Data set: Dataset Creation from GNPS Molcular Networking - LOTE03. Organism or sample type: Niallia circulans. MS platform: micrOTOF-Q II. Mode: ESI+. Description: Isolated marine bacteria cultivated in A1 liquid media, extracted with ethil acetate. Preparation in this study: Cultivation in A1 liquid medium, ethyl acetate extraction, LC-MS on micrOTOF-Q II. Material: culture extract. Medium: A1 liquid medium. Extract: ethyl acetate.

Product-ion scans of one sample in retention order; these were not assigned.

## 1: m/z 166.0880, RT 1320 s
<pre>
	103.049,16.9
	105.066,100.0
	106.069,12.4
</pre>

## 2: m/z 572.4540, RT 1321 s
<pre>
	105.079,3.3
	107.080,6.0
	277.205,3.8
	279.239,2.8
	283.260,39.8
	284.260,7.6
	291.191,3.8
	293.222,2.9
	295.097,3.0
	309.238,3.1
	315.180,3.2
	317.220,5.2
	335.205,2.6
	355.263,9.1
	356.252,2.9
	360.203,3.2
	411.289,3.2
	457.308,2.8
	498.362,3.2
	499.339,3.5
	516.369,6.0
	519.360,3.6
	537.495,3.1
	557.310,2.8
	569.294,4.6
	569.412,3.3
	570.339,4.8
	572.448,100.0
</pre>

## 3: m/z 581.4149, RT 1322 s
<pre>
	105.067,3.6
	107.080,3.3
	109.091,3.6
	121.105,3.0
	268.148,2.1
	279.210,2.5
	302.229,2.3
	321.254,8.0
	335.227,2.2
	337.181,2.5
	339.259,6.0
	340.277,4.4
	353.239,3.1
	355.266,10.5
	356.256,2.3
	414.297,100.0
	415.303,28.7
	416.298,7.2
	432.299,5.3
	447.284,2.7
	548.318,2.1
	578.375,3.8
	579.381,3.2
</pre>

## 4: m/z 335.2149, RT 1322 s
<pre>
	93.062,5.2
	97.072,3.6
	105.050,2.4
	110.057,2.0
	110.107,1.9
	112.014,2.8
	113.028,2.8
	123.077,2.7
	257.210,2.5
	258.087,1.9
	271.226,2.7
	272.205,3.3
	277.228,2.6
	285.125,3.3
	289.246,2.1
	291.179,2.1
	292.215,2.4
	293.193,3.8
	296.224,2.3
	300.229,2.4
	301.194,9.3
	315.238,2.8
	316.193,2.5
	318.179,5.6
	319.221,4.4
	333.190,24.2
	333.332,6.1
	335.216,100.0
</pre>

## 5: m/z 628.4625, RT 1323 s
<pre>
	105.066,14.0
	266.115,6.0
	277.223,5.2
	300.116,9.2
	314.334,12.8
	315.193,45.9
	315.354,6.5
	316.184,11.9
	317.219,13.2
	318.241,7.2
	320.231,7.4
	331.191,9.2
	333.201,19.5
	334.196,7.1
	335.216,100.0
	336.215,10.0
	337.232,16.0
	355.261,18.9
	357.254,6.4
	414.294,7.6
	423.174,6.2
	439.336,5.1
	509.208,6.1
	592.391,5.5
	609.390,11.3
	612.449,6.5
	625.396,6.5
	626.377,18.9
</pre>

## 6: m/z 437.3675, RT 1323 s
<pre>
	95.061,9.9
	98.001,10.1
	99.028,9.3
	105.068,13.6
	107.076,21.3
	109.095,8.9
	142.027,8.6
	264.156,11.6
	274.211,8.9
	277.207,9.9
	283.177,11.0
	367.311,11.3
	383.331,10.4
	384.335,19.0
	385.318,85.6
	386.328,26.0
	387.253,9.9
	402.335,95.8
	403.215,14.1
	403.335,38.2
	404.312,13.3
	418.234,36.8
	419.237,15.0
	420.251,100.0
	421.332,15.3
	422.271,11.3
	435.272,23.1
	437.363,55.2
</pre>

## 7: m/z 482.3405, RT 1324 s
<pre>
	91.045,3.4
	105.064,11.5
	135.127,2.9
	275.204,6.4
	305.222,2.5
	311.271,10.0
	315.239,3.4
	335.351,2.6
	339.267,16.9
	340.253,5.6
	355.270,3.3
	357.273,100.0
	358.284,23.6
	359.288,5.0
	366.454,2.8
	383.317,3.2
	385.310,3.2
	403.328,3.4
	412.286,3.0
	427.252,2.6
	429.303,2.7
	430.286,3.7
	431.313,3.1
	437.370,5.4
	438.396,4.5
	466.246,3.0
	467.338,3.9
	480.317,4.1
</pre>

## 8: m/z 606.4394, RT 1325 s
<pre>
	105.065,3.5
	107.079,2.8
	119.080,2.3
	321.253,4.5
	337.249,2.6
	339.262,6.4
	534.383,3.8
	552.402,27.6
	553.415,9.8
	570.413,100.0
	571.415,40.3
	572.418,9.5
	588.429,31.4
	589.427,14.9
	590.434,3.0
	604.364,2.4
</pre>

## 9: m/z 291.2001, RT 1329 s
<pre>
	77.030,22.7
	95.074,23.2
	105.067,60.2
	106.068,14.4
	109.060,8.8
	115.034,18.8
	117.959,18.8
	123.045,46.4
	139.123,15.5
	219.175,26.5
	249.205,9.4
	255.192,14.4
	259.893,8.8
	262.089,13.8
	263.209,10.5
	271.204,22.1
	273.187,24.3
	274.914,6.1
	275.087,16.6
	275.206,72.9
	275.306,11.6
	289.186,23.2
	291.201,100.0
</pre>

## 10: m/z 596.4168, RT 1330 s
<pre>
	107.088,2.5
	331.184,2.5
	337.254,4.6
	355.262,100.0
	356.267,25.7
	357.262,3.3
	373.272,17.0
	374.280,3.2
	401.284,2.2
	543.371,27.0
	544.361,13.0
	561.375,3.9
	596.413,6.9
</pre>

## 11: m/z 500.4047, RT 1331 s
<pre>
	103.053,15.2
	105.068,55.6
	123.046,12.8
	154.078,9.3
	262.182,29.6
	277.218,8.2
	282.290,10.7
	291.189,26.7
	292.195,18.6
	312.285,11.7
	313.268,11.6
	328.331,10.1
	355.336,14.8
	356.308,52.6
	365.135,7.4
	373.338,19.2
	431.324,8.0
	437.211,13.7
	454.285,11.6
	466.277,8.2
	482.389,70.8
	483.379,33.6
	484.276,7.8
	484.396,20.4
	498.270,11.3
	498.380,12.0
	498.513,7.4
	500.405,100.0
</pre>

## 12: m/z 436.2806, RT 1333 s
<pre>
	97.072,8.6
	105.063,22.8
	109.018,10.4
	111.081,8.8
	279.232,10.8
	282.098,13.8
	284.304,8.2
	289.234,11.8
	291.208,13.3
	316.152,18.3
	317.187,16.7
	320.206,15.8
	325.157,8.6
	347.261,9.3
	355.266,13.1
	375.248,13.3
	381.314,13.4
	385.294,15.6
	390.137,9.1
	399.231,23.3
	401.242,12.5
	416.283,10.4
	416.391,9.0
	417.287,9.9
	418.217,12.2
	419.240,9.5
	420.264,100.0
	434.278,25.6
</pre>

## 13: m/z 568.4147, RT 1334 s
<pre>
	105.063,2.3
	107.077,2.2
	266.072,2.0
	273.169,2.9
	299.261,2.6
	306.269,2.8
	335.206,2.9
	337.257,3.0
	355.263,100.0
	356.266,27.4
	357.247,2.2
	373.273,21.2
	374.280,7.8
	397.326,2.7
	497.352,2.9
	515.364,5.5
	533.368,2.4
	550.332,2.3
</pre>

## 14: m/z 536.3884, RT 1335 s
<pre>
	105.041,28.2
	117.087,23.4
	273.189,35.3
	277.203,22.2
	291.197,28.6
	293.190,27.4
	331.186,100.0
	333.201,53.2
	335.219,31.3
	337.248,41.3
	344.072,29.0
	353.249,64.7
	354.244,29.8
	355.261,80.2
	362.071,47.2
	371.261,51.6
	373.287,31.3
	399.096,23.0
	405.279,36.5
	485.352,44.4
	492.222,29.4
	500.261,32.2
	501.327,25.8
	502.332,34.5
	503.346,29.4
	520.304,23.8
	533.332,32.5
	534.315,46.4
</pre>

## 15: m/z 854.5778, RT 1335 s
<pre>
	319.245,38.7
	320.246,83.1
	327.228,37.1
	330.210,32.3
	346.128,31.4
	354.257,32.3
	355.260,100.0
	356.246,32.3
	358.260,35.5
	377.230,39.5
	412.276,69.3
	427.408,32.3
	428.197,39.5
	439.079,31.4
	440.201,41.9
	458.418,41.1
	472.246,34.7
	518.344,31.4
	555.260,31.4
	576.337,40.3
	646.168,38.7
	783.547,33.9
	785.576,39.5
	802.550,33.1
	803.589,38.7
	837.430,51.6
	837.615,36.3
	838.588,77.4
</pre>

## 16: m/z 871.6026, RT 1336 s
<pre>
	264.155,15.1
	291.145,15.9
	295.124,17.0
	302.185,17.0
	335.220,21.0
	337.238,48.3
	339.135,16.2
	350.084,15.1
	355.256,100.0
	356.260,31.0
	370.225,17.7
	383.152,15.5
	404.280,15.1
	410.283,17.0
	412.277,84.5
	428.368,35.4
	454.278,29.5
	521.273,17.3
	534.236,16.2
	540.573,16.6
	559.277,22.5
	567.082,15.5
	722.493,15.9
	838.562,27.7
	839.602,24.7
	855.578,15.9
	856.598,36.2
	857.563,22.1
</pre>

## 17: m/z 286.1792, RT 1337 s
<pre>
	96.042,6.4
	97.992,0.7
	105.065,2.1
	107.085,1.3
	110.053,0.8
	115.060,1.7
	116.055,0.8
	129.070,1.2
	143.125,0.8
	187.134,0.9
	241.946,0.5
	268.091,0.8
	268.183,0.5
	269.215,0.6
	284.331,14.3
	286.178,100.0
</pre>

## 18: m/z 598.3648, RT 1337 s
<pre>
	105.071,9.1
	281.242,8.1
	286.183,7.9
	287.185,6.6
	295.236,10.2
	315.200,7.4
	329.194,6.9
	331.188,11.6
	355.267,27.1
	364.229,7.4
	373.280,17.1
	383.294,7.6
	389.146,7.1
	390.147,8.2
	400.358,8.1
	401.286,20.4
	414.298,100.0
	415.303,32.2
	418.277,6.8
	432.282,12.4
	486.338,7.4
	543.360,12.3
	544.359,10.2
	545.350,6.9
	560.390,8.1
	563.324,7.5
	580.354,8.5
	596.337,8.7
</pre>

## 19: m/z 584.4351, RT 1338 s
<pre>
	105.062,17.4
	264.194,15.5
	291.222,15.5
	293.216,18.7
	314.269,21.3
	319.238,18.2
	331.189,100.0
	337.252,19.2
	340.277,18.9
	344.204,18.4
	353.279,15.3
	357.275,19.2
	358.149,15.5
	365.233,17.6
	371.224,22.4
	394.287,16.8
	412.303,41.3
	413.303,40.3
	414.296,31.3
	415.303,25.0
	441.355,75.5
	442.364,55.5
	443.362,18.7
	485.205,19.2
	488.025,18.7
	567.416,21.6
	581.412,15.0
	582.345,65.8
</pre>

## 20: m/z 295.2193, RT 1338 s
<pre>
	68.020,5.6
	91.042,39.9
	93.073,12.9
	95.075,12.1
	97.063,10.4
	97.994,10.7
	105.067,39.6
	106.095,10.4
	107.061,11.8
	109.100,16.9
	113.020,14.1
	119.067,14.1
	123.104,4.2
	124.087,7.0
	229.881,5.3
	247.959,12.4
	250.204,9.0
	259.224,20.5
	261.198,11.2
	262.162,9.3
	265.120,9.3
	275.206,12.1
	276.055,3.7
	276.209,13.5
	277.210,100.0
	278.227,16.6
	279.242,22.8
	293.245,21.1
</pre>

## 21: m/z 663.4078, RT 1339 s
<pre>
	105.064,11.7
	136.070,6.8
	285.221,7.4
	291.186,9.1
	309.191,10.8
	320.151,6.7
	331.189,45.8
	335.207,17.1
	337.238,10.3
	338.327,12.5
	347.159,18.0
	349.212,6.8
	351.219,22.3
	353.180,35.4
	354.181,14.9
	355.274,11.7
	357.198,23.9
	358.199,8.5
	359.194,8.2
	369.136,9.6
	388.198,7.0
	404.251,6.9
	509.288,7.4
	553.319,6.5
	645.380,6.6
	660.466,8.7
	661.455,9.4
	663.401,100.0
</pre>

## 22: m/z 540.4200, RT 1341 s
<pre>
	99.071,11.9
	133.117,11.9
	277.214,13.6
	291.211,43.9
	297.200,17.5
	302.196,14.9
	309.227,26.0
	320.319,11.5
	325.246,18.2
	327.302,12.1
	331.189,47.6
	332.190,46.5
	333.194,32.5
	337.219,23.4
	353.243,13.4
	354.233,14.1
	355.254,35.1
	365.184,14.7
	368.270,11.7
	373.257,12.8
	439.325,13.9
	443.359,15.1
	469.319,19.0
	523.386,100.0
	524.393,20.6
	525.520,12.1
	538.311,16.2
	540.413,43.5
</pre>

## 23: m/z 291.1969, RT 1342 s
<pre>
	91.049,39.0
	93.061,10.7
	94.037,10.5
	95.036,14.1
	97.088,6.5
	101.065,9.5
	105.063,14.5
	107.078,25.7
	108.020,22.4
	109.022,65.7
	109.104,18.6
	110.028,10.7
	115.047,10.3
	117.084,11.3
	124.050,4.8
	125.093,7.9
	127.033,5.1
	135.099,6.5
	153.081,7.9
	165.090,13.7
	185.128,7.1
	245.187,11.1
	261.187,6.9
	263.199,37.4
	264.197,10.5
	273.178,18.2
	275.200,19.8
	291.200,100.0
</pre>

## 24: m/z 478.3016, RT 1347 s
<pre>
	93.064,6.2
	96.040,5.4
	103.048,7.4
	105.065,34.5
	110.119,5.9
	136.060,21.3
	259.196,5.4
	272.193,5.4
	277.227,8.1
	285.226,16.5
	291.275,5.7
	292.186,7.3
	293.200,6.5
	294.205,6.0
	300.162,7.1
	305.229,6.3
	319.037,6.0
	329.164,7.6
	339.286,100.0
	340.289,30.1
	379.286,7.3
	427.263,7.2
	441.351,11.5
	458.335,9.6
	461.357,5.8
	462.213,14.5
	476.353,10.3
	478.302,73.0
</pre>

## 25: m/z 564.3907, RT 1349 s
<pre>
	105.066,3.6
	293.214,2.7
	295.239,2.2
	318.188,2.2
	321.248,2.7
	339.265,10.7
	340.273,3.8
	412.286,5.6
	413.259,2.1
	414.295,100.0
	415.305,33.4
	416.308,5.8
	430.295,2.0
	432.302,5.6
	546.371,2.3
	562.324,5.1
</pre>

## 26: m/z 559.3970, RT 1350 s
<pre>
	93.062,35.2
	105.072,98.6
	111.044,40.7
	266.139,49.6
	287.156,53.8
	291.171,51.7
	293.231,35.2
	307.228,44.1
	316.191,35.2
	327.188,33.8
	333.188,39.3
	335.215,33.8
	337.240,39.3
	364.283,36.6
	367.238,68.9
	371.258,46.2
	373.273,37.9
	381.296,37.2
	397.224,35.9
	408.101,49.0
	412.255,48.3
	414.292,71.0
	425.286,35.2
	426.262,100.0
	503.332,45.5
	521.375,58.6
	526.309,37.9
	557.363,86.9
</pre>

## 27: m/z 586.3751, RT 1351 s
<pre>
	121.095,3.1
	275.101,4.3
	275.198,4.6
	277.210,4.1
	293.200,7.1
	294.171,4.2
	315.188,3.8
	317.205,9.3
	331.179,3.3
	339.229,3.5
	355.247,6.7
	378.171,3.1
	397.326,3.5
	399.233,5.3
	409.312,2.9
	414.310,3.5
	415.302,3.3
	416.307,3.2
	417.332,3.7
	435.195,2.9
	454.278,32.1
	455.294,3.8
	566.381,3.4
	567.194,2.9
	568.345,3.9
	570.418,4.1
	584.388,5.9
	586.369,100.0
</pre>

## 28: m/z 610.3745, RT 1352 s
<pre>
	105.075,3.1
	125.100,2.7
	268.258,7.3
	277.217,2.8
	299.252,2.4
	301.170,2.3
	315.192,3.8
	317.207,45.0
	318.224,5.7
	319.212,2.3
	327.076,2.1
	339.273,2.8
	355.258,4.1
	373.263,2.3
	374.214,2.3
	377.270,2.3
	386.155,3.2
	414.298,12.9
	415.295,4.0
	469.351,100.0
	470.356,26.9
	471.340,6.1
	558.319,6.9
	559.314,4.1
	575.338,3.3
	576.306,3.8
	595.384,2.5
	608.413,4.8
</pre>

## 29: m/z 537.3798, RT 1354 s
<pre>
	105.061,12.9
	115.083,14.2
	117.096,14.8
	133.079,17.9
	157.120,20.2
	285.229,24.9
	291.224,17.6
	309.221,21.1
	323.203,29.2
	331.231,23.0
	333.229,11.6
	337.229,11.8
	349.062,14.6
	350.213,11.8
	353.251,15.3
	355.266,31.8
	357.269,32.5
	367.278,13.1
	375.194,11.0
	394.228,11.0
	481.346,17.9
	485.322,15.9
	487.307,12.9
	518.259,15.1
	521.399,11.0
	523.386,100.0
	534.459,16.4
	535.482,18.9
</pre>

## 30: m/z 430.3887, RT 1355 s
<pre>
	98.978,3.8
	115.070,2.0
	311.292,100.0
	312.296,22.9
	411.325,2.4
	430.387,98.8
</pre>

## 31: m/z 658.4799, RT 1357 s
<pre>
	101.057,100.0
	275.171,12.9
	277.217,9.4
	280.195,7.5
	293.229,6.4
	295.237,10.5
	297.238,6.5
	315.135,7.8
	331.191,9.4
	335.219,14.1
	337.232,19.3
	344.224,13.1
	347.175,7.7
	349.068,7.0
	349.184,17.1
	355.252,7.6
	363.249,20.8
	365.182,17.5
	367.237,8.0
	368.243,9.4
	391.256,10.5
	449.330,7.6
	624.406,6.8
	641.447,27.8
	642.435,19.4
	643.424,7.6
	655.477,8.6
	656.404,16.1
</pre>

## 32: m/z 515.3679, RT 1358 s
<pre>
	97.064,14.5
	105.068,100.0
	122.086,13.0
	133.090,15.2
	265.167,11.5
	277.199,11.5
	278.230,17.1
	293.185,12.6
	295.229,14.5
	308.248,12.0
	309.211,15.6
	311.193,11.7
	327.246,10.0
	328.284,13.0
	333.137,11.3
	355.294,10.9
	463.288,14.3
	467.231,15.6
	470.349,10.3
	473.218,11.7
	479.302,15.2
	486.387,12.0
	497.259,12.0
	498.301,14.5
	499.298,11.3
	503.313,11.3
	512.400,13.2
	513.301,29.1
</pre>

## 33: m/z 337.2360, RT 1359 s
<pre>
	105.063,25.0
	109.094,12.5
	118.059,4.8
	126.033,6.9
	127.056,5.2
	137.054,6.7
	149.132,4.8
	161.118,4.8
	250.071,5.1
	257.162,5.2
	259.226,5.3
	264.118,4.9
	275.215,9.9
	299.181,5.3
	301.197,5.3
	302.184,6.9
	303.232,63.3
	304.248,15.2
	318.207,5.2
	319.082,5.5
	319.289,6.1
	320.230,5.5
	321.233,17.5
	322.307,5.5
	323.165,5.1
	335.230,23.2
	335.375,5.6
	337.234,100.0
</pre>

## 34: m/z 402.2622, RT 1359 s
<pre>
	95.080,8.6
	102.047,4.1
	105.071,4.1
	106.071,6.4
	107.083,4.6
	111.058,5.8
	128.062,3.8
	249.170,3.9
	275.195,3.6
	277.209,13.2
	292.248,6.8
	294.329,4.4
	295.226,13.5
	296.228,6.0
	297.270,5.7
	314.280,4.0
	338.265,100.0
	339.276,15.9
	348.294,4.5
	349.249,3.7
	361.269,4.8
	366.297,7.7
	367.297,11.7
	382.323,7.2
	383.265,11.3
	384.224,7.0
	400.266,8.0
	400.374,9.4
</pre>

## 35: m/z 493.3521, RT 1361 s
<pre>
	93.068,31.5
	105.067,100.0
	109.086,29.5
	281.218,24.8
	292.107,36.6
	309.189,23.6
	319.236,28.3
	327.181,23.6
	337.175,33.1
	353.223,30.3
	355.265,45.7
	367.276,25.2
	413.204,32.7
	415.280,28.0
	429.205,100.0
	430.201,43.7
	431.310,30.3
	439.306,67.7
	443.329,33.9
	447.234,24.8
	449.228,26.8
	455.308,24.8
	459.219,53.2
	460.243,30.3
	461.270,37.8
	474.385,33.1
	477.236,48.8
	491.310,91.7
</pre>

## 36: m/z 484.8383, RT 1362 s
<pre>
	105.069,100.0
	107.088,38.3
	265.173,22.7
	277.214,29.6
	281.177,20.6
	291.219,28.5
	293.209,44.4
	295.220,31.8
	308.154,18.4
	313.167,17.3
	327.187,24.2
	337.207,41.5
	343.047,17.7
	348.165,17.0
	360.272,21.7
	369.126,20.6
	371.209,26.7
	411.319,19.5
	412.325,38.6
	429.334,30.0
	433.303,27.8
	442.183,20.9
	447.180,17.3
	449.334,19.9
	468.334,37.5
	470.252,19.5
	482.267,19.1
	483.264,51.3
</pre>

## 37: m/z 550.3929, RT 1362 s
<pre>
	97.018,36.1
	150.108,33.3
	252.083,40.1
	283.188,45.6
	291.203,33.3
	299.268,47.0
	309.208,40.8
	345.176,49.7
	355.244,43.6
	356.135,47.6
	359.155,38.1
	385.124,69.4
	387.192,57.8
	420.273,37.4
	423.221,33.3
	465.219,34.7
	495.310,36.8
	499.365,37.4
	503.315,76.9
	504.294,47.6
	514.277,59.2
	514.426,34.7
	515.330,100.0
	516.308,46.3
	533.274,39.5
	535.263,40.8
	547.370,47.6
	548.294,77.6
</pre>

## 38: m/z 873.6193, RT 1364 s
<pre>
	114.049,9.3
	319.230,13.7
	320.248,30.8
	337.253,66.5
	338.249,47.8
	339.265,9.6
	355.265,61.4
	356.267,65.7
	357.264,24.5
	371.207,10.9
	412.283,93.3
	413.298,79.9
	414.293,30.0
	431.289,13.9
	466.306,9.3
	467.308,25.6
	488.300,9.6
	803.545,27.5
	804.555,15.3
	821.583,39.6
	822.583,31.8
	823.598,17.2
	839.580,52.5
	840.595,50.9
	841.554,11.8
	857.597,100.0
	858.595,90.4
	859.596,30.4
</pre>

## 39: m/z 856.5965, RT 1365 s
<pre>
	273.180,14.6
	293.207,12.0
	317.198,15.4
	320.246,13.9
	337.246,84.4
	338.257,72.1
	355.263,80.8
	356.265,100.0
	357.264,16.8
	412.281,83.0
	413.284,63.6
	414.289,21.1
	430.304,25.4
	431.314,28.1
	466.309,28.4
	467.316,21.9
	501.320,12.6
	785.545,35.7
	786.562,13.1
	803.559,78.6
	804.556,17.7
	804.792,11.4
	820.563,20.2
	821.568,76.2
	822.587,28.3
	823.616,16.8
	839.578,70.4
	840.580,33.7
</pre>

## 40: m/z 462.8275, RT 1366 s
<pre>
	99.046,28.9
	105.059,67.9
	107.059,40.9
	136.063,100.0
	280.217,27.0
	287.173,30.2
	296.225,27.7
	300.097,32.7
	304.158,28.9
	315.159,30.8
	316.192,27.7
	329.148,43.4
	339.152,28.9
	341.165,27.0
	344.212,28.3
	360.271,32.7
	371.323,33.3
	378.094,28.9
	385.093,28.3
	390.226,32.1
	393.329,39.0
	408.958,37.1
	430.182,28.9
	444.316,37.1
	446.345,40.2
	447.335,43.4
	460.251,47.2
	461.271,57.2
</pre>

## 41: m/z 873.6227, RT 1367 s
<pre>
	319.235,8.8
	320.252,16.0
	335.227,7.5
	337.248,23.4
	338.251,47.5
	339.259,18.7
	355.268,60.3
	356.266,100.0
	357.265,10.7
	412.279,74.5
	413.283,61.4
	414.286,39.5
	430.301,19.0
	431.300,21.1
	432.296,10.2
	448.287,6.4
	466.318,7.8
	488.297,15.0
	803.563,20.1
	804.562,17.3
	821.583,23.7
	822.570,24.3
	839.583,34.6
	840.588,39.0
	857.601,58.7
	857.876,7.5
	858.600,94.5
	859.605,25.1
</pre>

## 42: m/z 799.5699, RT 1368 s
<pre>
	299.203,2.3
	313.211,2.2
	319.233,2.7
	337.242,4.0
	338.251,3.0
	349.152,2.0
	355.260,95.6
	356.268,30.2
	357.269,4.2
	373.271,100.0
	374.275,43.1
	375.283,9.0
	391.290,8.1
	392.283,2.9
	478.250,2.0
	745.533,4.2
	746.537,5.1
	763.552,8.1
	764.553,8.8
	765.562,4.5
	766.561,2.0
	781.546,3.0
	782.564,4.7
	799.569,9.6
</pre>

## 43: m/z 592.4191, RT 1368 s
<pre>
	96.043,6.5
	98.980,14.3
	105.069,11.1
	107.080,11.6
	132.093,11.8
	282.108,6.5
	291.190,14.1
	293.199,20.3
	295.226,10.5
	319.202,8.7
	335.218,26.6
	337.234,18.5
	353.239,7.7
	355.264,100.0
	356.265,38.2
	357.271,11.9
	365.244,8.3
	407.131,6.8
	414.307,15.6
	454.309,9.3
	455.294,16.1
	541.398,17.5
	542.349,8.1
	556.382,10.1
	558.379,7.7
	560.355,8.3
	575.379,8.6
	590.370,17.5
</pre>

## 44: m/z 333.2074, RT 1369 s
<pre>
	94.062,4.9
	95.082,11.2
	97.060,3.6
	98.113,4.8
	103.046,3.8
	105.067,6.9
	107.101,5.1
	108.061,4.2
	109.063,4.2
	112.064,4.4
	113.049,4.3
	119.116,4.2
	144.047,4.7
	203.155,3.7
	260.201,6.8
	277.228,6.1
	278.217,41.4
	279.231,12.7
	281.190,3.7
	289.233,4.4
	295.220,6.5
	296.224,55.1
	297.235,25.7
	300.161,3.7
	315.297,3.9
	317.230,7.6
	331.229,9.5
	333.204,100.0
</pre>

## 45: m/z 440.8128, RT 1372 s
<pre>
	91.046,38.4
	98.977,50.9
	101.993,36.6
	105.064,36.6
	109.102,42.0
	155.105,36.6
	273.160,44.6
	275.198,52.7
	277.109,41.1
	277.209,73.2
	290.072,38.4
	293.207,69.7
	296.266,42.8
	311.143,40.2
	325.092,60.7
	337.100,37.5
	361.300,46.4
	363.223,43.8
	369.234,59.8
	383.313,38.4
	385.269,42.8
	400.067,48.2
	407.310,100.0
	422.270,83.0
	423.196,59.8
	423.338,45.5
	438.286,60.7
	439.201,50.0
</pre>

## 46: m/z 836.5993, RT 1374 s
<pre>
	105.067,2.6
	293.208,2.6
	295.214,2.8
	299.745,2.8
	335.211,5.5
	337.221,6.1
	351.213,2.9
	353.219,7.5
	357.186,3.1
	397.236,2.9
	399.287,2.8
	402.346,3.0
	414.309,3.9
	441.251,5.2
	464.283,3.9
	477.281,3.6
	523.352,4.4
	525.324,7.0
	526.295,3.7
	527.303,4.4
	528.242,3.2
	529.287,2.6
	819.565,13.3
	820.569,20.2
	820.833,3.0
	821.560,9.1
	822.593,4.2
	836.592,100.0
</pre>

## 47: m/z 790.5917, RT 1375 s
<pre>
	291.220,16.4
	316.257,2.8
	330.274,4.3
	335.218,11.3
	336.204,3.9
	337.226,6.7
	339.286,12.6
	349.260,5.3
	350.250,4.9
	367.255,3.1
	407.302,6.7
	408.309,3.1
	462.259,4.1
	465.320,5.8
	478.273,3.9
	479.253,10.7
	480.305,28.9
	481.306,5.5
	481.444,3.0
	523.383,5.0
	581.417,3.0
	603.522,5.0
	605.520,9.3
	773.560,17.8
	774.568,9.5
	775.536,13.2
	776.548,7.8
	790.588,100.0
</pre>

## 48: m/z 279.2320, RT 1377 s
<pre>
	91.049,76.9
	95.079,97.8
	95.875,14.9
	105.069,75.4
	106.085,21.6
	107.045,40.3
	109.099,100.0
	110.963,3.7
	119.073,26.1
	122.110,41.8
	124.046,37.3
	147.070,28.4
	167.073,30.6
	254.164,34.3
	261.199,20.2
	263.151,23.9
	264.102,21.6
	277.232,24.6
</pre>

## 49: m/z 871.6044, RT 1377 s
<pre>
	147.094,7.9
	304.204,8.1
	310.260,15.5
	319.234,14.6
	320.241,23.6
	335.211,11.0
	337.245,72.4
	338.255,50.9
	339.244,12.2
	355.264,23.7
	359.223,8.5
	412.280,100.0
	413.283,94.3
	414.292,24.6
	431.292,8.1
	448.320,13.0
	480.290,11.0
	559.310,17.2
	563.255,10.4
	819.570,9.9
	820.566,15.5
	836.590,10.2
	837.558,19.0
	838.583,10.6
	839.606,8.1
	855.584,42.4
	856.580,71.9
	857.555,14.2
</pre>

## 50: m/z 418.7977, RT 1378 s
<pre>
	95.081,36.0
	108.037,40.4
	109.095,36.0
	119.072,43.0
	120.072,34.2
	259.167,35.1
	265.270,33.3
	267.198,39.5
	275.177,38.6
	277.205,59.7
	288.161,35.1
	291.253,43.8
	293.210,43.8
	294.212,52.6
	295.214,40.4
	295.301,40.4
	299.233,36.8
	303.222,36.8
	309.194,60.5
	311.218,36.0
	317.228,69.3
	341.226,35.1
	357.250,100.0
	365.313,53.5
	388.254,34.2
	398.258,34.2
	400.310,54.4
	416.215,36.8
</pre>

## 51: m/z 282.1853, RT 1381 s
<pre>
	106.078,2.0
	109.071,2.8
	128.062,0.9
	130.054,4.1
	131.090,1.2
	143.060,2.4
	144.085,2.5
	154.073,2.2
	239.176,2.4
	264.060,0.9
	266.103,0.9
	280.255,1.3
	282.181,100.0
</pre>
